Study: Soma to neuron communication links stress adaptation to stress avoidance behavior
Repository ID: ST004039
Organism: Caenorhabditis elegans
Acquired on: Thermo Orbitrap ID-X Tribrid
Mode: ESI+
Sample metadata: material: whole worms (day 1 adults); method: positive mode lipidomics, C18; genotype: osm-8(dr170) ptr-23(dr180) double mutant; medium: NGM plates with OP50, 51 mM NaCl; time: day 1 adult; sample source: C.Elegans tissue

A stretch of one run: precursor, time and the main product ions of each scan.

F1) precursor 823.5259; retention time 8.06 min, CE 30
#1 524.316:18%
#2 502.330:30%
#3 340.321:30%
#4 202.108:24%
#5 184.073:100%
#6 86.097:17%

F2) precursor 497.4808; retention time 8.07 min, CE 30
#1 439.576:88%
#2 203.453:84%
#3 125.747:90%
#4 123.147:86%
#5 101.685:85%
#6 70.300:86%
#7 65.408:100%

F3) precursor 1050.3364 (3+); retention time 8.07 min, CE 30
#1 2185.979:9%
#2 1050.346:100%
#3 993.125:9%
#4 923.268:9%
#5 855.214:9%
#6 759.509:13%
#7 499.301:12%
#8 294.258:9%
#9 285.182:23%
#10 216.123:26%

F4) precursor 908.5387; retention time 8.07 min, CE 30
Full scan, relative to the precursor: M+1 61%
#1 826.539:39%
#2 767.472:33%
#3 690.328:24%
#4 643.468:100%
#5 497.125:18%
#6 196.988:16%
#7 184.074:48%
#8 146.982:36%
#9 101.102:19%

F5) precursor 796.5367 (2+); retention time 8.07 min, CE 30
#1 1246.123:5%
#2 826.536:8%
#3 767.451:6%
#4 729.445:7%
#5 643.472:15%
#6 605.453:14%
#7 597.488:8%
#8 524.316:9%
#9 249.323:4%
#10 184.073:100%

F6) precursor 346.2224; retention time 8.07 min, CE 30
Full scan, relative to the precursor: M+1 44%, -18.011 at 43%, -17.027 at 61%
#1 205.413:100%

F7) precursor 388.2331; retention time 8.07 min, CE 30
#1 239.111:90%
#2 180.144:84%
#3 165.589:100%
#4 94.954:81%
#5 65.815:82%
#6 64.441:81%

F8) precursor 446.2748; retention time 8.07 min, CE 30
#1 374.198:93%
#2 144.870:86%
#3 95.075:88%
#4 80.919:100%

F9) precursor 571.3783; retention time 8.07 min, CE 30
#1 232.054:44%
#2 215.735:48%
#3 155.679:45%
#4 144.494:49%
#5 119.151:48%
#6 103.662:52%
#7 89.060:100%
#8 87.823:55%
#9 69.167:48%

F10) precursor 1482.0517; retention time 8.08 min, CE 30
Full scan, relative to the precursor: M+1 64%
#1 957.372:1%
#2 767.544:4%
#3 766.541:3%
#4 717.528:2%
#5 716.522:4%
#6 198.090:1%
#7 185.077:9%
#8 184.073:100%

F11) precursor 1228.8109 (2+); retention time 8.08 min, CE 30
#1 1799.386:19%
#2 827.534:26%
#3 826.544:43%
#4 767.461:36%
#5 644.470:38%
#6 643.468:100%
#7 524.317:24%
#8 410.957:20%
#9 407.337:19%
#10 258.702:19%

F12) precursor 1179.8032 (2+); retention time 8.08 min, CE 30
#1 1032.737:7%
#2 1031.366:8%
#3 827.539:9%
#4 788.530:9%
#5 730.473:7%
#6 729.447:11%
#7 605.459:20%
#8 524.314:15%
#9 494.076:8%
#10 184.073:100%

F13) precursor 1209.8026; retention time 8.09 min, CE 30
#1 1058.795:12%
#2 826.535:14%
#3 767.455:19%
#4 729.448:26%
#5 644.469:56%
#6 643.468:100%
#7 605.454:41%
#8 234.041:13%
#9 184.073:23%
#10 146.982:47%

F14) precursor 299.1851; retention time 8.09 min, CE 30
#1 169.222:84%
#2 128.012:100%
#3 78.874:100%
#4 70.941:88%

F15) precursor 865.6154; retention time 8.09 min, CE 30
#1 184.073:100%
#2 93.171:21%

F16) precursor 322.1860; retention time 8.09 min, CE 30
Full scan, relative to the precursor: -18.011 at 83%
#1 183.031:69%
#2 158.810:75%
#3 147.584:100%
#4 69.413:71%

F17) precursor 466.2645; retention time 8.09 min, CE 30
#1 254.979:100%
#2 124.553:98%
#3 76.817:92%

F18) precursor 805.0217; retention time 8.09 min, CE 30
#1 185.077:4%
#2 184.073:100%
#3 125.000:2%
#4 86.096:3%

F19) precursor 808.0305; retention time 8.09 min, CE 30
#1 643.470:1%
#2 605.451:1%
#3 187.081:3%
#4 186.078:25%
#5 185.077:32%
#6 184.073:100%
#7 146.982:1%
#8 125.000:3%
#9 87.100:1%
#10 86.096:5%

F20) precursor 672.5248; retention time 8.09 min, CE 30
#1 244.133:56%
#2 150.975:49%
#3 133.086:100%
#4 89.060:84%
#5 71.889:58%

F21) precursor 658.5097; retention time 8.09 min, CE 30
#1 277.789:56%
#2 235.284:49%
#3 216.759:51%
#4 184.072:55%
#5 177.112:62%
#6 150.013:48%
#7 144.820:54%
#8 133.086:86%
#9 122.079:49%
#10 89.060:100%

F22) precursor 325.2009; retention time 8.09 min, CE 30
#1 123.860:100%
#2 96.650:99%
#3 55.672:83%

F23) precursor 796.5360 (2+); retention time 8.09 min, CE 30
#1 1439.590:5%
#2 670.365:6%
#3 644.480:8%
#4 606.457:8%
#5 605.453:7%
#6 598.495:8%
#7 525.324:6%
#8 524.315:12%
#9 185.077:10%
#10 184.073:100%

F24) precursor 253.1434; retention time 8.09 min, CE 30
#1 102.474:100%
#2 95.434:95%

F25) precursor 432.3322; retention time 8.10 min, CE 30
#1 270.035:83%
#2 115.056:76%
#3 88.112:100%
#4 78.953:78%

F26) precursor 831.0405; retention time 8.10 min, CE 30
#1 185.077:4%
#2 184.073:100%
#3 125.000:2%

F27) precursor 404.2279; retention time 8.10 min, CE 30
#1 236.141:96%
#2 168.801:90%
#3 149.467:95%
#4 148.564:100%
#5 132.453:85%
#6 64.459:88%
#7 62.419:95%

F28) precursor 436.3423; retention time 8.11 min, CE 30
#1 204.689:55%
#2 152.821:70%
#3 149.023:100%
#4 126.216:47%
#5 95.510:46%
#6 50.918:48%

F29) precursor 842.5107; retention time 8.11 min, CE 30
#1 783.437:13%
#2 299.807:7%
#3 184.073:100%
#4 162.956:28%

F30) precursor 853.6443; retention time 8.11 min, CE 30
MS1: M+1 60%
#1 670.495:70%
#2 639.785:12%
#3 184.073:100%
#4 152.957:12%
#5 146.982:48%

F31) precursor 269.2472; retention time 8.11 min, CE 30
#1 123.115:96%
#2 84.975:100%
#3 62.094:92%
#4 59.924:78%
#5 58.016:85%

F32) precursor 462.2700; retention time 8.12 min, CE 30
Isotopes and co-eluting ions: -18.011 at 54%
#1 192.735:90%
#2 154.961:76%
#3 151.595:100%
#4 94.564:82%
#5 90.883:89%
#6 88.123:87%
#7 86.515:76%
#8 54.642:84%

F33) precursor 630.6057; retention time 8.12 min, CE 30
#1 322.125:27%
#2 285.184:48%
#3 284.685:53%
#4 284.187:38%
#5 216.123:46%
#6 202.108:86%
#7 123.117:100%
#8 84.080:37%
#9 81.990:33%

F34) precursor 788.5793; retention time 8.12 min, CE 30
#1 730.453:3%
#2 729.447:31%
#3 606.457:10%
#4 605.454:100%
#5 583.473:11%
#6 487.224:3%
#7 299.257:5%
#8 184.073:11%
#9 146.982:54%
#10 86.096:19%

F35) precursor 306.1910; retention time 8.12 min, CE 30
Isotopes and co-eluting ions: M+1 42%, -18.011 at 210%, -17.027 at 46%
#1 267.275:81%
#2 258.360:97%
#3 97.064:100%
#4 71.504:85%
#5 57.522:75%

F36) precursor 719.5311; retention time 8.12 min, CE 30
#1 186.079:25%
#2 185.077:45%
#3 184.073:100%
#4 147.850:7%

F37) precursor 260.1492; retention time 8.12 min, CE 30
#1 258.047:98%
#2 205.796:96%
#3 202.386:100%
#4 73.682:93%
#5 73.617:90%
#6 69.624:99%
#7 67.112:98%
#8 66.447:86%
#9 61.373:90%

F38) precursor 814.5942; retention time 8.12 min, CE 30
#1 795.698:5%
#2 631.469:10%
#3 524.315:7%
#4 314.695:4%
#5 204.087:4%
#6 184.073:100%
#7 146.982:11%
#8 86.096:9%

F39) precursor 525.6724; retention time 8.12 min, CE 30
#1 327.200:28%
#2 312.996:25%
#3 177.112:29%
#4 133.086:76%
#5 89.060:100%
#6 74.044:26%
#7 65.058:25%
#8 62.031:26%

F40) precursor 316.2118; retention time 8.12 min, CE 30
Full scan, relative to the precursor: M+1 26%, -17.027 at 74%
#1 316.216:100%
#2 167.684:73%
#3 111.044:89%
#4 73.481:66%
#5 72.560:67%

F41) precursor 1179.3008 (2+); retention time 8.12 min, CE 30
#1 1874.992:11%
#2 788.520:16%
#3 684.278:12%
#4 643.459:11%
#5 605.458:13%
#6 526.324:10%
#7 524.314:15%
#8 321.091:11%
#9 186.981:10%
#10 184.073:100%

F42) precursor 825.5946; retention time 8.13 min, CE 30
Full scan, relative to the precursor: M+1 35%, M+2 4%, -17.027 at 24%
#1 767.444:12%
#2 643.607:2%
#3 643.469:64%
#4 621.491:5%
#5 487.221:4%
#6 337.273:2%
#7 185.077:10%
#8 184.073:100%
#9 184.043:2%
#10 146.982:31%

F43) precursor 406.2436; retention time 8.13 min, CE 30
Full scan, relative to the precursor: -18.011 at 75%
#1 301.336:100%
#2 269.758:88%
#3 106.589:98%

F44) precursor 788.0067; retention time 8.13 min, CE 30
#1 729.447:34%
#2 605.454:100%
#3 583.472:10%
#4 487.223:3%
#5 299.258:5%
#6 202.108:3%
#7 184.073:11%
#8 146.982:50%
#9 123.117:3%
#10 86.096:19%

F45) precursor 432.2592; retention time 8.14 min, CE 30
#1 183.095:54%
#2 174.495:52%
#3 142.503:49%
#4 116.391:47%
#5 88.112:100%
#6 87.810:46%
#7 79.274:47%
#8 60.785:59%
#9 59.563:48%
#10 58.092:48%

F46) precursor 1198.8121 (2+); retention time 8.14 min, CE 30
#1 826.541:17%
#2 687.902:19%
#3 470.478:16%
#4 242.439:17%
#5 184.073:100%

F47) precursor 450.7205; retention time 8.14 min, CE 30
#1 445.944:55%
#2 262.596:65%
#3 203.456:51%
#4 154.711:61%
#5 88.112:100%
#6 61.191:57%
#7 52.474:53%
#8 51.056:59%

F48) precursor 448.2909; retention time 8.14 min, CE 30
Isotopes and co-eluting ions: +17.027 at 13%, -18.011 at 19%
#1 258.846:34%
#2 165.045:37%
#3 97.064:50%
#4 88.112:100%

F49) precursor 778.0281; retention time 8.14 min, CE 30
#1 718.448:9%
#2 606.457:3%
#3 605.453:3%
#4 595.464:5%
#5 594.460:24%
#6 593.459:3%
#7 572.472:5%
#8 184.073:100%
#9 146.982:29%
#10 86.096:12%

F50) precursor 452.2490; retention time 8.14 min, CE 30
#1 334.407:68%
#2 299.688:71%
#3 255.760:71%
#4 133.085:100%

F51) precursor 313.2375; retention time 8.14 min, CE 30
#1 299.546:72%
#2 224.634:75%
#3 177.920:75%
#4 170.778:79%
#5 157.481:100%
#6 60.746:72%

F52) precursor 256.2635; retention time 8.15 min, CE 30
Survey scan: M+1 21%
#1 256.263:100%
#2 240.586:16%
#3 229.684:21%
#4 161.059:18%
#5 91.069:21%
#6 60.393:19%

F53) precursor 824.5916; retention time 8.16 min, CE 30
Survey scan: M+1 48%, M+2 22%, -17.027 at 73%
#1 824.590:2%
#2 766.536:4%
#3 641.511:3%
#4 559.349:1%
#5 185.077:1%
#6 184.073:100%

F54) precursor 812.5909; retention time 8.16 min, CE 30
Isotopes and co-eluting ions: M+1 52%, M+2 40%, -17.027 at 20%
#1 279.121:2%
#2 184.073:100%
#3 184.053:5%
#4 182.229:2%

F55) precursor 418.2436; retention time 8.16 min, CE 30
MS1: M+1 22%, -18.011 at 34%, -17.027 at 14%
#1 400.246:83%
#2 386.902:76%
#3 359.984:76%
#4 313.221:69%
#5 309.710:79%
#6 294.350:73%
#7 211.852:77%
#8 171.104:79%
#9 140.816:79%
#10 88.112:100%

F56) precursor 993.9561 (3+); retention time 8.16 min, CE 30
#1 1341.848:17%
#2 1200.244:13%
#3 993.960:100%
#4 922.915:13%
#5 533.334:13%
#6 499.299:15%
#7 485.287:15%
#8 298.202:21%
#9 285.183:20%
#10 216.123:63%

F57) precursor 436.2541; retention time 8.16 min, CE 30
#1 288.538:22%
#2 149.023:100%

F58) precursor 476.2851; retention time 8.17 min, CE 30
#1 252.415:60%
#2 150.965:64%
#3 118.659:57%
#4 102.128:61%
#5 88.112:100%
#6 54.207:62%

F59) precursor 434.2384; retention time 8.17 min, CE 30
#1 169.204:74%
#2 117.866:75%
#3 88.112:95%
#4 83.205:70%
#5 63.369:100%

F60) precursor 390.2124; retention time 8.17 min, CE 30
#1 149.023:100%
#2 104.242:10%
#3 88.112:15%
#4 83.763:11%
#5 63.555:10%
#6 63.481:10%
#7 58.649:11%
#8 57.443:10%
#9 54.007:10%

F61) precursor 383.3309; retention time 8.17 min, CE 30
#1 383.330:100%
#2 153.721:24%
#3 108.134:20%
#4 90.268:22%
#5 89.895:21%

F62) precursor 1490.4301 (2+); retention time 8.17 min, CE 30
#1 2682.675:13%
#2 1548.943:9%
#3 1490.435:100%
#4 1282.839:9%
#5 674.921:10%
#6 581.378:11%
#7 499.305:12%
#8 298.201:12%
#9 285.182:22%
#10 216.123:51%

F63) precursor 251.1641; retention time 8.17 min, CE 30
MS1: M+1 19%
#1 251.166:100%
#2 104.131:93%
#3 92.118:82%
#4 57.968:84%

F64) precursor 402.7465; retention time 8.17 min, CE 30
#1 167.470:52%
#2 123.718:59%
#3 103.723:56%
#4 91.479:59%
#5 88.112:100%
#6 59.060:69%
#7 58.564:52%
#8 52.526:58%

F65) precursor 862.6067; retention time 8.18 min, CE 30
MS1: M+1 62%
#1 804.553:5%
#2 185.076:1%
#3 184.073:100%
#4 125.000:1%

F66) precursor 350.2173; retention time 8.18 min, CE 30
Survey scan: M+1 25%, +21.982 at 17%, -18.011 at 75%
#1 327.805:78%
#2 269.869:76%
#3 143.760:75%
#4 86.495:76%
#5 77.615:84%
#6 74.020:80%
#7 63.833:100%
#8 59.353:72%

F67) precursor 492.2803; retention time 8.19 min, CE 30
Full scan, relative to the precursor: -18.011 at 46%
#1 422.958:55%
#2 243.391:42%
#3 217.468:38%
#4 182.562:36%
#5 156.644:53%
#6 102.128:100%
#7 93.850:40%
#8 83.851:44%
#9 80.624:38%
#10 64.649:38%

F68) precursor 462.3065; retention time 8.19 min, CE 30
#1 401.976:68%
#2 113.059:84%
#3 102.127:85%
#4 97.065:81%
#5 88.112:100%

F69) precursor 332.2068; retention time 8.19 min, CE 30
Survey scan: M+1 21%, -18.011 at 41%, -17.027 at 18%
#1 207.533:78%
#2 169.086:100%
#3 127.074:80%
#4 78.090:76%
#5 76.501:73%
#6 59.366:76%

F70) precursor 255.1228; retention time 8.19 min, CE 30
#1 195.138:100%
#2 167.109:93%
#3 146.059:82%
#4 110.854:89%
#5 93.961:94%

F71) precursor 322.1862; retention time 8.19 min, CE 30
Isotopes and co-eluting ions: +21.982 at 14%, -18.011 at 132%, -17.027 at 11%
#1 219.394:92%
#2 199.268:100%
#3 153.417:92%
#4 81.333:87%
#5 65.731:90%
#6 61.058:86%
#7 51.306:92%

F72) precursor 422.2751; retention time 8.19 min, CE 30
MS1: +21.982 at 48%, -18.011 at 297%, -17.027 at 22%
#1 232.418:85%
#2 195.666:94%
#3 172.700:87%
#4 83.939:95%
#5 62.120:100%
#6 54.401:95%

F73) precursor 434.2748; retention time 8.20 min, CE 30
#1 416.785:54%
#2 202.245:48%
#3 143.871:56%
#4 125.004:53%
#5 103.027:55%
#6 88.112:100%
#7 80.989:52%
#8 74.028:48%

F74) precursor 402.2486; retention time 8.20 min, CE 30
#1 383.877:49%
#2 338.838:55%
#3 287.290:47%
#4 167.182:46%
#5 102.128:100%
#6 88.112:84%

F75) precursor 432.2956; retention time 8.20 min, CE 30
#1 379.796:31%
#2 125.160:35%
#3 115.030:32%
#4 88.112:100%
#5 60.979:35%

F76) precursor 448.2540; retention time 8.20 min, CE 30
#1 446.457:41%
#2 368.743:37%
#3 318.875:33%
#4 89.863:35%
#5 88.112:100%

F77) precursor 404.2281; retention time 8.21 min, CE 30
#1 376.387:42%
#2 237.085:44%
#3 99.045:42%
#4 97.065:48%
#5 88.112:100%
#6 74.096:44%
#7 56.075:39%

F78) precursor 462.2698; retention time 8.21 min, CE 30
#1 247.539:72%
#2 181.451:68%
#3 88.112:100%
#4 54.542:64%

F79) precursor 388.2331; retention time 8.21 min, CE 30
#1 178.974:33%
#2 123.066:36%
#3 115.957:35%
#4 88.112:100%

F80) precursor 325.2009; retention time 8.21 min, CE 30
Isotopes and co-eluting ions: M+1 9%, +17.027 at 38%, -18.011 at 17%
#1 64.357:100%

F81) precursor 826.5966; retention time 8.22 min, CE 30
#1 768.471:3%
#2 767.462:21%
#3 644.472:12%
#4 643.469:100%
#5 621.488:8%
#6 489.239:2%
#7 337.274:2%
#8 184.073:30%
#9 146.982:54%
#10 93.070:2%

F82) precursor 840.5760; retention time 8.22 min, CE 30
#1 624.503:3%
#2 570.199:2%
#3 185.077:3%
#4 184.073:100%
#5 184.052:5%
#6 120.868:2%
#7 90.975:2%
#8 89.002:2%

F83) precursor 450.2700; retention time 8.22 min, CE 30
#1 324.454:52%
#2 119.123:47%
#3 99.044:67%
#4 88.112:100%
#5 86.613:54%
#6 71.665:47%
#7 68.384:45%

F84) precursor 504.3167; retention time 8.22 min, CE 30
#1 306.248:58%
#2 287.717:50%
#3 203.084:54%
#4 126.011:54%
#5 88.112:100%
#6 81.085:49%
#7 67.023:52%

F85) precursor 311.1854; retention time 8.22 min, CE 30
#1 152.099:66%
#2 151.113:100%
#3 87.085:59%
#4 77.257:69%
#5 70.475:65%

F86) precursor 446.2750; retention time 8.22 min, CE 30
#1 253.832:33%
#2 221.257:32%
#3 167.794:34%
#4 88.112:100%

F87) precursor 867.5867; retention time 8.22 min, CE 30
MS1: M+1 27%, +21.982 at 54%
#1 623.505:19%
#2 442.399:13%
#3 396.162:12%
#4 339.290:14%
#5 184.073:100%
#6 109.078:10%

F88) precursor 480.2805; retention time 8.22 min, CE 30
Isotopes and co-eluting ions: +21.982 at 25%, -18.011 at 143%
#1 473.669:85%
#2 285.099:81%
#3 143.930:96%
#4 88.112:100%

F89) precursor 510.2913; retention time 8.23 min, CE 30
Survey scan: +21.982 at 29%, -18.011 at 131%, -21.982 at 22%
#1 367.224:84%
#2 361.939:100%
#3 175.229:78%
#4 66.086:88%

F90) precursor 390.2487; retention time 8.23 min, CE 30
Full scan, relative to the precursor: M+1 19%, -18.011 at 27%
#1 169.085:10%
#2 167.034:13%
#3 149.023:100%
#4 88.112:14%

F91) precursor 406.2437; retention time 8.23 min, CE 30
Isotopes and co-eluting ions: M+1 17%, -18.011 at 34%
#1 188.446:93%
#2 153.779:94%
#3 79.064:90%
#4 53.282:100%

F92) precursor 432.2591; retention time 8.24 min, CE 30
#1 251.081:30%
#2 118.923:31%
#3 88.112:100%
#4 84.868:34%

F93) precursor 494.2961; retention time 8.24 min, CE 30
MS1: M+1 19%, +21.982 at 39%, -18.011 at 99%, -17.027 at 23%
#1 359.155:100%
#2 251.196:89%
#3 244.092:81%
#4 177.137:85%
#5 176.988:88%
#6 116.930:78%
#7 94.951:74%
#8 53.038:85%

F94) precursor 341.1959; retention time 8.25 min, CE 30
#1 209.079:100%
#2 175.950:86%
#3 83.915:89%

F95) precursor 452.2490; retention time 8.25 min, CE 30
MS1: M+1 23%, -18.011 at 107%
#1 331.132:91%
#2 239.149:100%
#3 133.086:89%
#4 115.108:87%
#5 110.092:75%

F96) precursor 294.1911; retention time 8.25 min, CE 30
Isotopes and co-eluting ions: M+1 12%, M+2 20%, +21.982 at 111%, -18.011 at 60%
#1 241.252:97%
#2 84.568:100%
#3 59.146:79%
#4 57.461:77%
#5 55.862:89%
#6 51.461:84%

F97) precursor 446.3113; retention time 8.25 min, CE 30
#1 389.141:42%
#2 241.735:47%
#3 193.173:49%
#4 102.128:60%
#5 88.112:100%
#6 52.050:46%

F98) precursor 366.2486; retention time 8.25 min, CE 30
#1 285.979:71%
#2 102.980:100%
#3 79.039:75%

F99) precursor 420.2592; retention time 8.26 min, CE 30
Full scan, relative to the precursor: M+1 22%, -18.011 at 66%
#1 286.973:76%
#2 264.868:84%
#3 239.936:100%
#4 113.060:74%
#5 59.061:91%

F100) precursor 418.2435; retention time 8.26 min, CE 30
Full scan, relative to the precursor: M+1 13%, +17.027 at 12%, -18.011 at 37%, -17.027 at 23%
#1 388.398:70%
#2 123.116:74%
#3 99.044:100%
#4 61.896:88%
